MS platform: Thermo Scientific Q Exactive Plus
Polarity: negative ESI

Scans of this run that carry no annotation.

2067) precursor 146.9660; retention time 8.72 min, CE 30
strong (>30%): 61.988
medium (5-30%): 102.949 87.925
weak (<5%): 123.946

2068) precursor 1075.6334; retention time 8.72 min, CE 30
strong (>30%): 772.384 932.488 750.876 359.281

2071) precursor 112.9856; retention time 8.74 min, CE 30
strong (>30%): 81.406 54.664 60.013

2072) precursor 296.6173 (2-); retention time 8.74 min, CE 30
strong (>30%): 296.617
medium (5-30%): 96.960 496.274
weak (<5%): 497.276 182.082 124.007 114.056 79.957 92.012 401.799 340.259 175.433 192.384 81.421 70.615 107.044 168.800 57.678

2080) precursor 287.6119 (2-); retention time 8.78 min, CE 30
strong (>30%): 287.612 96.960
medium (5-30%): 478.264 120.012
weak (<5%): 479.265 480.276 124.006 460.500 105.816 270.449 197.953

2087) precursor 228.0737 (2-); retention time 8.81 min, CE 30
strong (>30%): 206.078 197.074 228.074 326.121 73.029 96.960 339.127 383.154
medium (5-30%): 369.136 97.438 365.140 69.076 178.065 327.126 412.158 197.575 157.342 184.037 56.796

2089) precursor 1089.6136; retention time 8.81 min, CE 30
strong (>30%): 97.441 505.888 309.778 193.439 97.436 130.498 110.630 92.274

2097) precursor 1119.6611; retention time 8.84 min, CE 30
strong (>30%): 770.900 735.624 189.910 103.982 106.003

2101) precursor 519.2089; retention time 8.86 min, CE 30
strong (>30%): 370.790 62.011 210.930 217.959 193.209

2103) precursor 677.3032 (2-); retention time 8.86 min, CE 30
strong (>30%): 654.300 654.801
medium (5-30%): 633.295 655.302 1105.565 101.024 113.024 552.269 973.542 221.067 633.795 161.046 131.035 624.287 1249.570
weak (<5%): 1309.595 99.008 179.056 1106.552

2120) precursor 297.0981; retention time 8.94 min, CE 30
strong (>30%): 297.095 253.108
medium (5-30%): 191.108 96.960 235.098 209.118 254.112 83.050
weak (<5%): 121.066 109.066

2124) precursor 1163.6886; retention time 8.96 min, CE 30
strong (>30%): 192.973 721.119 338.790 498.157 95.123

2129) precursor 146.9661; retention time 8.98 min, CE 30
strong (>30%): 61.988
medium (5-30%): 102.949 87.925
weak (<5%): 123.946

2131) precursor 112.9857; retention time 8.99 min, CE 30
strong (>30%): 81.793 56.505 51.411 72.070 88.843

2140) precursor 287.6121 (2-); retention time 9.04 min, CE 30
strong (>30%): 287.612 96.960
medium (5-30%): 478.263 479.266
weak (<5%): 68.476 79.957 97.439

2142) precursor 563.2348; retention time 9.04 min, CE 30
strong (>30%): 71.674 314.788 98.390 172.955 161.768 63.451 78.367

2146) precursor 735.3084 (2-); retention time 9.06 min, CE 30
strong (>30%): 735.308
medium (5-30%): 351.057 113.024 823.436 221.067 193.035 411.201 179.056
weak (<5%): 161.046 1189.550 119.035 865.476 824.443 471.347 131.035 175.025 143.035 1027.515 383.121 1190.549 125.024 594.257

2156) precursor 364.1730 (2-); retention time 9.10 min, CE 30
strong (>30%): 364.173
medium (5-30%): 75.009 553.322 85.029 113.024 554.322
weak (<5%): 96.960 653.335 71.014 59.014 74.025 57.034 285.040 95.014 70.619 684.238 87.009 61.483 298.206 334.163 119.356 202.927

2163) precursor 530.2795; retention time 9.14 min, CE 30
strong (>30%): 530.280
medium (5-30%): 67.933 121.029
weak (<5%): 58.923 209.045 58.919 314.201

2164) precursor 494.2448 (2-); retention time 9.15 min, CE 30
strong (>30%): 471.242 471.744
medium (5-30%): 781.461 113.024 101.024 472.244 85.029 97.438 71.014 390.217 73.029 75.009 782.461 390.718
weak (<5%): 649.393 78.959 409.861

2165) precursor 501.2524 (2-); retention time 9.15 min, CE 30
strong (>30%): 478.249 478.751
medium (5-30%): 795.470 101.024 85.029 113.024 479.253 796.475 71.014 121.029 209.046 75.009
weak (<5%): 463.842 601.154 73.029 575.895 134.407 92.180

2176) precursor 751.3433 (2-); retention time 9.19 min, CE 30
strong (>30%): 728.317 809.455 179.056 728.821 1457.644 221.067 341.109 1458.647 1175.568 1013.535
medium (5-30%): 810.460 161.045 113.024 1133.551 1176.573 323.097 383.119 729.317 119.035 851.495 585.380 1014.535

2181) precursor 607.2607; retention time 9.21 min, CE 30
strong (>30%): 331.910 73.010 498.526 449.089 205.782

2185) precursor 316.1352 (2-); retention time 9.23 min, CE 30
strong (>30%): 316.135
weak (<5%): 301.111 61.988 591.261 79.957 539.744 82.378 114.035 520.368 251.895 253.445 66.015 62.459 90.719

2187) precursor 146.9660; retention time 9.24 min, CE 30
strong (>30%): 61.988
medium (5-30%): 102.949 87.925

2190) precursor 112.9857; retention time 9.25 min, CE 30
strong (>30%): 77.518 55.856 58.205

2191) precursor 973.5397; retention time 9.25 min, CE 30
strong (>30%): 973.539
medium (5-30%): 113.024 75.008 101.024 263.157 85.029 195.129
weak (<5%): 136.065

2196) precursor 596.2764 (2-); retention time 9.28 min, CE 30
strong (>30%): 573.273 573.775
medium (5-30%): 943.531 101.024 552.268 113.024 471.241 543.263 1087.555 574.276 944.528 85.029 811.473 1147.579 99.009
weak (<5%): 552.763 772.255 423.360 1017.488 812.485 354.425 141.745

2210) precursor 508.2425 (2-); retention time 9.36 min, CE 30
strong (>30%): 647.381 323.099 648.387 89.024
medium (5-30%): 423.327 971.515 119.035 101.024 97.437 772.122 71.014 97.443 113.024 125.025 384.529 179.056 221.068 517.030 359.077 84.641 71.342 122.930

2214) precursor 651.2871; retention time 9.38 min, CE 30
strong (>30%): 449.651 477.357 56.901 61.988

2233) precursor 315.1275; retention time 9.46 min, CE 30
strong (>30%): 315.127
medium (5-30%): 300.103 79.957
weak (<5%): 301.110 256.038 96.960 271.060 80.965

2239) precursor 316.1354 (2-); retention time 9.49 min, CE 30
strong (>30%): 316.135
weak (<5%): 301.112 68.477 96.960 79.957 79.035 97.437

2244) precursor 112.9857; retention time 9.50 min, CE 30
strong (>30%): 70.411 105.563 70.408 101.508

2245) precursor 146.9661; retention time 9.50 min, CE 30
strong (>30%): 61.988
medium (5-30%): 102.948
weak (<5%): 87.925

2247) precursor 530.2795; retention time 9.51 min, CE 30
strong (>30%): 530.280
medium (5-30%): 124.007 58.923
weak (<5%): 152.003 102.014 95.010 87.096 171.186

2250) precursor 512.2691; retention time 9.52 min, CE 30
strong (>30%): 512.268
medium (5-30%): 56.921
weak (<5%): 56.918 420.333 52.976 142.002

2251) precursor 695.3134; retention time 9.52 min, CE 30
strong (>30%): 363.134 611.294 478.770 195.180 432.964 229.252 344.261

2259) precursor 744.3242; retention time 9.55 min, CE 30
strong (>30%): 676.337
medium (5-30%): 744.326 698.318 677.342 518.253
weak (<5%): 699.316

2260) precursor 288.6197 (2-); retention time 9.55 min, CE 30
strong (>30%): 288.619
medium (5-30%): 96.960 480.279
weak (<5%): 481.283 120.082 97.440 68.625 164.072 79.957 69.047 69.044 53.366 133.948 342.966 471.972 106.981 404.705 68.628 71.027 55.173 69.279 175.725

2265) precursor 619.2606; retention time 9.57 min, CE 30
strong (>30%): 121.029 209.045 619.257
medium (5-30%): 165.019 575.234

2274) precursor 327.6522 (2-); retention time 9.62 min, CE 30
strong (>30%): 327.652
medium (5-30%): 75.009 480.279 462.268 85.029 580.296 481.284 71.014 463.271
weak (<5%): 97.440 68.423 67.864 113.024 67.861 59.014 534.290 67.867 581.302 318.646 87.008 95.014 508.274

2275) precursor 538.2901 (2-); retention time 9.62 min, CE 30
strong (>30%): 538.290
medium (5-30%): 85.029 721.487 89.024 75.009 113.024 101.024 529.287 739.503
weak (<5%): 99.009 131.082 897.577 119.035 210.638 761.079 106.986 96.173 204.814

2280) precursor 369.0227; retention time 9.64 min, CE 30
strong (>30%): 301.035
medium (5-30%): 151.003 178.998 67.899 121.029 302.040
weak (<5%): 107.014

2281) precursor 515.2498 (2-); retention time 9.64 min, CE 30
strong (>30%): 985.540 97.440 986.539
medium (5-30%): 462.237 75.009 471.244 492.247 772.558 113.025 85.030 471.745 469.160 196.215 187.476 138.163 198.258

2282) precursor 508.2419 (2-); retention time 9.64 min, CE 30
strong (>30%): 647.380 323.098 971.526 89.024 423.327
medium (5-30%): 648.377 101.024 71.014 119.035 972.527 113.024 125.024 221.066 179.056 424.330 647.278 71.934 772.310
weak (<5%): 324.100 161.046 485.241 85.029

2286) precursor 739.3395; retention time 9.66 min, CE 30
strong (>30%): 493.300 562.864 355.878 562.977 394.423 253.143 344.904 60.900

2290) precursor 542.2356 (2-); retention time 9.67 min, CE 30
strong (>30%): 715.366 323.099 647.380 669.361 97.439 89.024 1039.497 716.369 101.024
medium (5-30%): 119.035 993.507 423.325 113.024 179.055 96.960 648.392 125.024 170.533 994.490 113.528 400.796 324.081

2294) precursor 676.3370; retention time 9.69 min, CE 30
strong (>30%): 676.337
weak (<5%): 603.402 631.706 516.150 59.014

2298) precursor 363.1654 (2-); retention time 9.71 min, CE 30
strong (>30%): 363.165 275.149 551.305 113.024 275.650
medium (5-30%): 85.030 282.139 552.308 68.278 59.014 175.025 71.013 301.035 282.639 95.014 97.438 87.008 75.009 99.009
weak (<5%): 202.928 68.282 117.019

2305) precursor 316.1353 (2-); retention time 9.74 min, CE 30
strong (>30%): 316.135
weak (<5%): 301.113 68.478 79.957 96.960 97.439 308.621 536.279 537.297

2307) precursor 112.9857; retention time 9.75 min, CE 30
strong (>30%): 77.302 104.959 81.721

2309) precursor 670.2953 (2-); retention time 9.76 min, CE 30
strong (>30%): 1295.592 647.382 647.290 179.056 1296.594 221.067 1013.535 113.024 101.024 851.493 647.793 341.108 648.386
medium (5-30%): 471.347 689.391 161.046 1014.543 585.379 383.120 119.035 971.521 1297.588

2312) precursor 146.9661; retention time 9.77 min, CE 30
strong (>30%): 61.988
medium (5-30%): 102.949 87.925
weak (<5%): 90.934

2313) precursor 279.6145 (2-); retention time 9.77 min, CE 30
strong (>30%): 279.614 96.960
medium (5-30%): 462.268 463.269
weak (<5%): 462.328 79.957 528.861 124.007 106.981

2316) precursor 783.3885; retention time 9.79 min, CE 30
strong (>30%): 772.334 304.215 257.175 309.663 66.034 113.059 123.926 105.116

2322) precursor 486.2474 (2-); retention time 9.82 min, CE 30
strong (>30%): 463.244 463.745
medium (5-30%): 113.024 765.464 85.029 71.014 101.024 927.537 766.473 708.282 727.890 487.948 161.355
weak (<5%): 77.156 131.136 706.806 91.327 77.118

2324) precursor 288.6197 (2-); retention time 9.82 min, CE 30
strong (>30%): 288.619
medium (5-30%): 96.960 480.279
weak (<5%): 481.283 120.081 68.626 79.957 164.072

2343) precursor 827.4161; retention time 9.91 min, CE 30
strong (>30%): 135.835 307.361 141.991 76.987

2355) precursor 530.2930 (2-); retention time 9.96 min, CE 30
strong (>30%): 530.293
medium (5-30%): 101.024 395.262 75.009 521.290
weak (<5%): 85.030 97.439 113.024 395.766 448.308 837.591 89.025 131.083 99.009 450.315 819.553 521.794 723.509 705.495 881.582 706.501 95.014

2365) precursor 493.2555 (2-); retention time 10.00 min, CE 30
strong (>30%): 470.252 470.754
medium (5-30%): 779.476 97.439 113.025 101.024 71.014 75.009 85.030 471.255 780.486
weak (<5%): 73.029 101.108 99.008 103.108 271.285 159.211 91.055 90.473

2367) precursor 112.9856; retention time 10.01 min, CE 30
strong (>30%): 51.904 50.459 68.833

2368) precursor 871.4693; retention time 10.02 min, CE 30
strong (>30%): 61.617 78.313 297.889 102.575 112.596 62.970

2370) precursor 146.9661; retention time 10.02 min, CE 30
strong (>30%): 61.988
medium (5-30%): 102.949
weak (<5%): 87.925 123.947
